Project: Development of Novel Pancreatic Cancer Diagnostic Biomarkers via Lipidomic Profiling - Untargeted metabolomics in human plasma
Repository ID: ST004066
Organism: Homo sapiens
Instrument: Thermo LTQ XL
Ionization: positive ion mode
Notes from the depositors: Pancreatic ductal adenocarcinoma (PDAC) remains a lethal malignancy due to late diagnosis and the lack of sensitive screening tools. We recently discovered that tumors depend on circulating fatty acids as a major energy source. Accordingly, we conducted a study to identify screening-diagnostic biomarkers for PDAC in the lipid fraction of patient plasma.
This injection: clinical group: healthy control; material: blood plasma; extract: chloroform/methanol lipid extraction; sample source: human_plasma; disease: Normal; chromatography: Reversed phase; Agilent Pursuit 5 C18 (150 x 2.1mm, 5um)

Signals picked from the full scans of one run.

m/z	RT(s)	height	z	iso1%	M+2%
121.122	5	4.5e7	-	-	-
121.122	26	4.7e7	-	-	-
199.168	43	8.0e5	-	-	-
83.046	52	7.2e5	-	-	-
115.751	61	5.4e5	-	-	-
121.122	61	5.6e7	-	-	-
62.068	62	6.9e5	-	-	-
138.906	64	1.6e6	-	-	-
80.947	65	2.2e6	-	-	-
203.052	65	9.1e6	-	-	-
162.112	65	1.4e6	-	-	-
96.921	65	1.0e6	-	-	-
116.070	66	1.6e6	-	-	-
136.047	67	1.2e6	-	-	-
83.046	68	1.2e7	-	-	-
281.171	69	3.1e6	-	-	-
114.066	69	1.7e6	-	-	-
140.067	71	1.6e6	-	-	-
90.976	71	4.9e6	-	-	-
158.963	71	3.9e6	-	-	-
219.026	71	3.1e6	-	-	-
301.140	73	1.4e7	1	16	-
317.114	73	3.5e6	-	-	-
118.086	73	3.4e6	-	-	-
226.951	73	3.1e6	-	-	-
106.950	73	1.6e6	-	-	-
217.104	73	4.6e6	-	-	-
242.924	73	1.6e6	-	-	-
122.057	75	3.0e6	-	-	-
157.083	75	2.2e6	-	-	-
132.101	77	7.4e6	-	-	-
166.086	77	3.0e6	-	-	-
245.135	79	2.7e6	-	-	-
145.017	82	1.9e6	-	-	-
399.243	82	1.3e6	-	-	-
205.075	83	2.5e6	-	-	-
229.140	87	5.2e6	-	-	-
207.158	87	5.1e6	-	-	-
224.185	87	1.9e6	-	-	-
391.229	89	2.2e6	-	-	-
